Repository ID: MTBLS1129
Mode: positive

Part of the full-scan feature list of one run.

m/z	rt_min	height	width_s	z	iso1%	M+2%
225.911	6.93	9.3e3	29	-	-	-
217.104	6.93	6.1e3	25	-	-	-
312.360	6.94	9.0e3	4	-	-	-
312.364	6.95	8.4e3	4	-	-	-
125.085	6.95	7.1e3	10	-	-	-
450.290	6.95	4.9e3	8	-	-	-
100.510	6.95	4.1e3	31	-	-	-
115.963	6.96	7.9e3	32	-	-	-
272.933	6.96	3.7e3	2	-	-	-
99.513	6.96	9.4e3	30	-	-	-
301.074	6.96	4.6e3	21	1	20	-
478.328	6.97	1.7e4	4	1	23	-
309.204	6.97	1.2e4	3	-	-	-
184.985	6.97	7.5e3	29	-	-	-
184.002	6.97	6.4e3	3	-	-	-
217.104	6.97	5.9e3	4	-	-	-
410.762	6.97	5.5e3	10	-	-	-
229.140	6.97	5.3e3	42	-	-	-
603.532	6.97	4.8e3	26	1	52	-
149.082	6.97	4.0e3	30	-	-	-
215.092	6.97	4.9e3	33	-	-	-
527.314	6.97	3.6e3	4	-	-	-
627.533	6.98	5.8e3	31	-	-	-
282.635	6.98	5.0e3	3	-	-	-
790.556	6.98	3.9e3	22	-	-	-
297.238	6.98	3.7e3	4	-	-	-
343.287	6.98	6.2e3	6	2	50	-
625.391	6.98	5.9e3	7	-	-	-
548.294	6.98	4.8e3	3	1	31	-
413.268	6.98	4.3e3	27	-	-	-
399.769	6.99	7.1e3	29	-	-	-
354.284	6.99	3.9e3	30	-	-	-
508.340	6.99	1.3e4	3	1	25	-
367.320	6.99	6.3e3	3	1	26	-
441.187	7.00	8.2e3	3	1	21	-
526.445	7.00	4.1e3	2	-	-	-
808.580	7.00	2.9e4	3	-	-	-
780.550	7.00	2.7e4	2	1	40	-
572.367	7.00	2.7e4	2	1	25	-
778.533	7.00	1.9e4	2	1	36	-
752.517	7.00	1.5e4	2	-	-	-
828.548	7.00	1.4e4	2	1	47	-
448.292	7.00	1.1e4	3	-	-	-
830.564	7.00	9.3e3	3	1	37	-
832.585	7.00	8.9e3	4	-	-	-
754.531	7.00	6.5e3	2	-	-	-
889.526	7.00	5.6e3	2	1	43	-
403.230	7.00	5.1e3	2	-	-	-
768.576	7.00	4.1e3	2	-	-	-
854.560	7.00	3.9e3	3	-	-	-
605.245	7.00	3.9e3	3	-	-	-
329.158	7.00	3.8e3	2	-	-	-
338.344	7.01	1.0e4	1	-	-	-
566.279	7.02	3.1e4	3	1	28	-
529.255	7.02	1.2e4	3	2	52	-
583.267	7.02	8.1e3	3	1	26	-
588.258	7.02	7.8e3	3	-	-	-
302.615	7.02	7.8e3	3	-	-	-
279.612	7.02	5.3e3	4	-	-	-
495.236	7.02	4.9e3	4	-	-	-
516.354	7.02	4.6e3	2	-	-	-
620.196	7.02	4.5e3	3	-	-	-
518.256	7.02	2.3e4	4	-	-	-
261.650	7.02	2.1e4	4	-	-	-
520.775	7.02	1.6e4	3	1	17	-
512.282	7.02	1.3e4	3	2	70	-
252.649	7.02	9.3e3	4	2	42	-
787.599	7.02	8.5e3	2	-	-	-
459.218	7.02	6.8e3	4	1	21	-
367.180	7.02	6.4e3	4	2	41	-
769.912	7.02	6.1e3	2	2	73	-
270.625	7.02	5.7e3	2	-	-	-
705.581	7.02	5.5e3	12	-	-	-
579.268	7.02	5.0e3	3	-	-	-
577.248	7.02	4.8e3	3	-	-	-
470.773	7.02	3.9e3	3	-	-	-
519.250	7.02	3.8e3	4	-	-	-
421.271	7.03	2.5e4	4	1	19	-
760.930	7.03	2.2e4	3	2	79	-
500.244	7.03	1.6e4	4	-	-	-
290.138	7.03	1.4e4	4	-	-	-
940.533	7.03	1.3e4	3	1	49	27
486.613	7.03	1.1e4	2	-	-	-
486.776	7.03	1.1e4	1	-	-	-
443.252	7.03	8.5e3	5	-	-	-
503.291	7.03	7.7e3	3	2	35	-
501.527	7.03	7.6e3	2	-	-	-
752.940	7.03	7.3e3	3	2	95	-
262.637	7.03	7.1e3	3	-	-	-
959.541	7.03	5.2e3	3	-	-	-
993.589	7.03	4.6e3	2	2	128	-
268.626	7.03	3.9e3	4	-	-	-
482.946	7.03	3.0e4	2	-	-	-
485.152	7.03	1.6e4	2	-	-	-
464.703	7.03	1.0e4	2	-	-	-
271.980	7.03	8.3e3	4	-	-	-
341.639	7.03	5.9e3	2	-	-	-
281.151	7.04	4.3e3	4	-	-	-
773.969	7.04	5.1e3	3	2	95	-
790.938	7.04	4.2e3	3	2	78	-
781.950	7.05	1.4e4	3	2	77	-
500.801	7.05	1.0e4	3	-	-	-
773.960	7.05	4.6e3	3	2	106	-
531.309	7.05	2.3e4	3	2	54	-
370.367	7.05	1.4e4	4	1	26	-
533.306	7.05	9.3e3	3	1	26	-
522.556	7.05	8.5e3	2	-	-	-
274.171	7.05	6.2e3	2	-	-	-
177.956	7.05	6.2e3	6	-	-	-
532.808	7.05	5.3e3	3	-	-	-
184.073	7.06	2.5e4	4	-	-	-
528.916	7.06	1.9e4	3	-	-	-
530.374	7.06	1.7e4	3	-	-	-
541.294	7.06	1.2e4	4	2	52	-
794.993	7.06	1.1e4	3	2	76	-
283.664	7.06	9.2e3	3	-	-	-
491.795	7.06	8.1e3	3	2	50	-
295.185	7.06	4.5e3	3	-	-	-
159.946	7.06	3.8e3	6	-	-	-
240.099	7.06	3.6e3	4	-	-	-
787.005	7.06	3.6e3	3	1	71	-
282.673	7.06	3.3e4	4	2	27	-
805.025	7.06	3.1e4	3	2	95	-
535.858	7.06	2.3e4	3	1	15	-
294.188	7.06	2.2e4	3	2	37	-
273.674	7.06	1.4e4	3	-	-	-
311.163	7.06	1.3e4	4	-	-	-
303.192	7.06	1.0e4	4	2	50	-
291.646	7.06	8.8e3	4	2	35	-
797.032	7.06	7.1e3	3	2	96	-
544.847	7.06	5.8e3	3	2	42	-
272.659	7.06	5.5e3	4	-	-	-
388.203	7.06	5.0e3	4	2	42	-
510.773	7.06	4.4e3	4	-	-	-
314.028	7.06	4.3e3	4	-	-	-
814.009	7.06	4.0e3	3	2	85	-
552.331	7.07	2.3e4	3	2	46	-
535.356	7.07	2.0e4	3	1	34	-
375.215	7.07	7.8e3	3	3	52	-
839.523	7.07	6.9e3	3	2	83	-
312.160	7.07	5.7e3	4	2	29	-
289.647	7.07	4.4e3	5	-	-	-
554.334	7.07	1.5e4	3	2	65	-
291.168	7.07	1.2e4	4	-	-	-
808.027	7.07	1.2e4	3	1	70	-
626.305	7.07	1.0e4	4	1	20	26
299.654	7.07	4.2e3	4	-	-	-
847.510	7.07	4.1e3	3	2	92	-
571.308	7.07	3.8e3	3	2	57	-
831.027	7.07	3.7e3	3	2	110	-
593.816	7.07	3.6e3	3	-	-	-
546.779	7.08	3.1e4	3	-	-	-
442.389	7.08	2.1e4	3	1	24	-
585.831	7.08	4.3e3	3	2	53	-
571.302	7.08	4.1e3	3	2	53	-
332.129	7.08	3.5e3	4	-	-	-
323.638	7.08	1.8e4	4	2	30	-
646.278	7.08	1.7e4	5	1	48	19
625.313	7.08	1.6e4	4	-	-	-
592.345	7.08	1.2e4	4	1	39	-
332.627	7.08	7.6e3	4	2	31	-
315.650	7.08	6.9e3	4	2	42	-
546.899	7.08	6.6e3	2	-	-	-
630.303	7.08	5.6e3	4	-	-	-
324.139	7.08	5.1e3	3	-	-	-
631.329	7.09	2.6e4	3	1	24	-
614.335	7.09	9.6e3	3	1	28	-
396.383	7.09	8.7e3	3	1	27	-
468.394	7.09	4.0e3	2	-	-	-
429.318	7.10	3.9e3	3	-	-	-
355.284	7.10	3.7e3	8	-	-	-
478.328	7.11	7.7e3	8	1	28	-
339.289	7.11	7.0e3	8	1	26	-
475.280	7.11	6.2e3	6	-	-	-
535.330	7.11	4.4e3	3	2	65	-
214.918	7.11	8.8e3	7	-	-	-
496.339	7.11	4.7e3	5	-	-	-
570.473	7.12	4.7e3	3	-	-	-
385.292	7.12	4.2e3	1	-	-	-
280.263	7.12	3.6e3	3	-	-	-
367.319	7.13	1.9e4	3	1	23	-
110.008	7.13	7.4e3	8	-	-	-
441.297	7.13	5.7e3	3	-	-	-
273.646	7.13	2.3e4	3	2	28	-
490.329	7.13	1.9e4	4	1	22	-
508.572	7.13	1.7e4	3	-	-	-
503.243	7.13	1.5e4	3	-	-	-
142.977	7.13	1.1e4	8	-	-	-
467.336	7.13	5.8e3	2	1	33	-
297.239	7.13	4.5e3	4	-	-	-
128.019	7.13	3.6e3	8	-	-	-
143.995	7.14	5.8e3	2	-	-	-
134.117	7.14	4.1e3	8	-	-	-
403.283	7.14	2.4e4	3	1	22	-
361.234	7.14	1.2e4	7	-	-	-
588.344	7.15	1.1e4	4	1	33	-
221.120	7.15	8.6e3	3	2	29	-
343.788	7.15	4.1e3	11	-	-	-
634.338	7.15	1.5e4	3	1	36	-
588.339	7.15	1.1e4	5	1	33	14
513.294	7.15	9.4e3	3	1	32	-
550.811	7.15	8.1e3	2	-	-	-
286.684	7.15	7.7e3	2	2	41	-
295.678	7.15	5.7e3	3	-	-	-
336.646	7.15	4.8e3	3	-	-	-
657.344	7.15	4.8e3	4	1	33	-
572.613	7.15	4.7e3	2	-	-	-
651.330	7.15	4.6e3	3	-	-	-
569.364	7.15	4.3e3	2	2	61	-
303.672	7.16	7.7e3	3	-	-	-
301.076	7.16	3.9e3	11	-	-	-
488.357	7.16	2.2e4	6	-	-	-
371.264	7.17	1.2e4	9	2	51	-
450.309	7.17	6.5e3	2	-	-	-
167.011	7.17	6.2e3	8	-	-	-
301.072	7.17	3.6e3	3	-	-	-
84.960	7.17	1.1e4	8	-	-	-
225.911	7.17	8.0e3	8	-	-	-
427.307	7.17	4.5e3	5	-	-	-
494.322	7.17	4.2e3	3	-	-	-
472.359	7.17	3.7e3	7	-	-	-
399.769	7.18	7.2e3	8	-	-	-
706.525	7.19	5.9e3	5	1	37	-
410.762	7.19	5.6e3	8	-	-	-
586.240	7.19	4.2e3	3	-	-	-
427.301	7.19	4.7e3	9	-	-	-
546.484	7.19	3.7e3	4	1	53	-
341.304	7.20	3.5e4	13	1	21	-
282.635	7.20	2.8e4	10	-	-	-
564.262	7.20	2.7e4	10	1	27	-
526.549	7.20	6.5e3	2	-	-	-
582.233	7.20	5.8e3	14	1	33	47
409.166	7.20	4.7e3	2	-	-	-
285.221	7.20	2.9e4	3	1	20	-
359.151	7.20	2.2e4	2	1	20	-
197.172	7.20	1.8e4	16	-	-	-
325.201	7.20	1.3e4	2	1	33	22
867.541	7.20	7.6e3	2	-	-	-
889.522	7.20	6.3e3	2	-	-	-
357.145	7.20	6.0e3	3	-	-	-
728.506	7.20	4.4e3	2	-	-	-
727.560	7.21	8.2e3	8	-	-	-
347.198	7.21	6.9e3	2	-	-	-
422.727	7.21	6.4e3	2	-	-	-
728.516	7.21	4.0e3	3	-	-	-
603.924	7.21	3.6e3	6	-	-	-
267.210	7.21	9.7e3	3	-	-	-
479.242	7.21	4.8e3	3	-	-	-
741.533	7.21	4.2e3	4	-	-	-
836.607	7.21	3.8e3	5	1	53	-
283.647	7.21	3.7e3	2	-	-	-
735.416	7.22	2.4e4	3	1	40	29
502.260	7.22	1.3e4	5	1	21	-
300.289	7.22	9.2e3	3	1	16	-
254.154	7.22	7.9e3	3	-	-	-
354.296	7.22	7.2e3	8	-	-	-
504.779	7.22	6.3e3	4	1	42	-
525.264	7.22	4.7e3	4	-	-	-
561.252	7.22	4.4e3	4	-	-	-
478.320	7.22	1.6e4	3	2	35	-
953.621	7.22	1.5e4	3	1	53	40
463.252	7.22	1.4e4	5	-	-	-
265.166	7.22	1.3e4	3	2	44	-
513.264	7.22	6.2e3	3	2	70	-
717.962	7.22	5.3e3	3	2	69	-
908.535	7.22	4.9e3	3	1	67	-
751.392	7.22	3.5e3	4	1	49	-
392.292	7.23	3.4e4	3	1	20	-
469.116	7.23	3.3e4	2	-	-	-
253.649	7.23	3.2e4	3	-	-	-
477.312	7.23	2.8e4	3	2	41	-
484.250	7.23	1.9e4	5	-	-	-
468.562	7.23	1.6e4	3	1	33	-
470.553	7.23	1.6e4	2	-	-	-
425.301	7.23	1.4e4	3	1	24	-
506.296	7.23	1.3e4	4	-	-	-
716.592	7.23	1.3e4	3	1	43	-
261.643	7.23	1.3e4	3	-	-	-
423.286	7.23	1.3e4	4	-	-	-
987.569	7.23	1.2e4	3	1	51	67
975.611	7.23	1.1e4	3	1	39	29
468.106	7.23	1.0e4	2	-	-	-
926.554	7.23	9.5e3	3	1	50	34
991.608	7.23	7.4e3	3	-	-	-
736.937	7.23	7.3e3	3	2	98	-
388.396	7.23	6.0e3	3	-	-	-
744.593	7.23	5.9e3	6	-	-	-
266.170	7.23	5.3e3	4	-	-	-
976.608	7.23	4.6e3	3	1	71	-
812.602	7.23	4.4e3	9	-	-	-
263.237	7.23	3.9e3	3	-	-	-
745.920	7.23	3.7e3	3	2	80	-
464.261	7.23	3.5e3	2	-	-	-
471.832	7.24	1.4e4	3	-	-	-
282.143	7.24	1.0e4	4	-	-	-
244.654	7.24	8.4e3	3	-	-	-
388.390	7.24	5.7e3	3	1	34	-
500.431	7.24	5.3e3	3	1	30	-
283.141	7.25	9.7e3	3	1	27	-
534.302	7.25	8.9e3	4	1	38	-
530.359	7.25	2.8e4	4	1	21	-
274.673	7.25	1.2e4	4	2	33	-
510.622	7.25	7.6e3	2	-	-	-
567.274	7.25	6.9e3	6	-	-	-
507.331	7.25	5.6e3	3	2	54	-
273.663	7.25	4.8e3	3	-	-	-
441.777	7.25	3.6e3	2	-	-	-
530.354	7.26	2.7e4	4	1	22	-
379.283	7.26	1.2e4	3	1	29	-
456.793	7.26	1.1e4	2	-	-	-
401.264	7.26	5.2e3	3	-	-	-
473.300	7.26	4.9e3	3	-	-	-
733.398	7.26	4.8e3	3	1	45	-
209.118	7.26	4.6e3	3	-	-	-
604.427	7.26	3.9e3	8	-	-	-
397.330	7.26	3.9e3	3	1	38	-
445.117	7.26	4.2e3	3	-	-	-
123.091	7.26	3.5e3	3	-	-	-
741.524	7.27	4.7e3	4	-	-	-
868.543	7.27	4.1e3	4	-	-	-
485.111	7.27	9.3e3	3	1	33	24
889.524	7.27	6.8e3	5	1	49	-
354.290	7.27	6.4e3	9	-	-	-
802.519	7.27	4.2e3	9	1	38	-
865.518	7.27	3.6e3	5	1	63	-
482.645	7.28	5.2e3	2	-	-	-
282.277	7.28	5.0e3	3	-	-	-
496.340	7.28	9.7e3	4	1	19	-
560.370	7.28	5.8e3	4	1	32	-
504.398	7.28	5.6e3	4	1	26	-
526.549	7.28	4.5e3	5	-	-	-
104.106	7.29	1.2e4	6	-	-	-
317.177	7.29	1.0e4	3	1	19	-
335.151	7.29	6.0e3	5	-	-	-
538.385	7.29	9.5e3	4	1	23	-
570.276	7.29	5.3e3	10	1	21	-
509.304	7.30	7.8e3	7	-	-	-
598.383	7.30	6.0e3	3	-	-	-
214.917	7.30	3.8e3	11	-	-	-
751.410	7.31	1.7e4	3	-	-	-
265.650	7.31	1.3e4	3	2	30	-
487.248	7.31	6.9e3	3	-	-	-
530.294	7.31	6.7e3	3	1	24	-
320.331	7.31	6.1e3	4	1	26	-
266.150	7.31	3.6e3	2	-	-	-
492.572	7.32	2.2e4	3	-	-	-
516.343	7.32	5.3e3	4	-	-	-
605.546	7.32	6.8e3	8	-	-	-
340.393	7.32	6.1e3	4	-	-	-
197.119	7.33	3.1e4	2	2	22	-
439.234	7.33	2.2e4	3	-	-	-
245.224	7.33	1.8e4	3	1	20	-
534.390	7.33	5.8e3	4	-	-	-
460.270	7.33	4.3e3	10	-	-	-
377.265	7.33	3.3e4	3	1	19	-
508.434	7.33	2.6e4	3	1	30	-
355.284	7.33	1.9e4	3	1	26	-
245.227	7.33	1.8e4	3	1	20	-
536.408	7.33	1.8e4	4	-	-	-
319.194	7.33	6.9e3	4	1	19	-
189.129	7.33	5.3e3	3	2	38	-
423.260	7.33	5.0e3	3	1	45	-
374.256	7.33	4.5e3	2	2	52	-
558.389	7.33	4.4e3	3	-	-	-
206.104	7.33	4.4e3	3	-	-	-
456.226	7.33	3.5e3	3	-	-	-
413.266	7.34	6.9e3	10	-	-	-
650.440	7.34	3.6e3	5	-	-	-
100.510	7.35	4.2e3	16	-	-	-
554.476	7.35	3.7e3	3	1	51	-
733.401	7.35	5.6e3	3	1	40	-
125.985	7.36	3.5e4	12	-	-	-
361.234	7.37	1.4e4	18	-	-	-
344.257	7.37	4.2e3	4	-	-	-
326.306	7.37	1.1e4	4	1	23	-
142.980	7.37	7.8e3	8	-	-	-
184.985	7.38	9.4e3	12	-	-	-
538.341	7.38	3.8e3	3	-	-	-
229.142	7.38	5.8e3	3	-	-	-
472.362	7.38	4.5e3	8	1	30	-
182.961	7.38	4.4e3	56	-	-	-
362.238	7.38	3.8e3	17	-	-	-
167.987	7.38	3.5e3	61	-	-	-
99.513	7.39	1.0e4	20	-	-	-
552.330	7.39	6.1e3	16	1	36	-
337.103	7.39	4.0e3	19	-	-	-
186.981	7.39	3.5e3	13	-	-	-
217.104	7.39	7.1e3	19	-	-	-
133.063	7.39	4.3e3	36	-	-	-
134.116	7.39	4.2e3	19	-	-	-
437.192	7.39	4.2e3	10	-	-	-
491.273	7.39	3.6e3	3	-	-	-
305.247	7.40	4.0e3	3	-	-	-
149.082	7.40	4.9e3	19	-	-	-
461.284	7.40	3.6e3	2	1	32	-
478.328	7.41	1.2e4	10	-	-	-
735.417	7.41	1.1e4	2	1	39	-
518.320	7.41	9.8e3	3	1	21	-
143.958	7.41	6.7e3	13	-	-	-
428.336	7.41	5.7e3	14	1	29	-
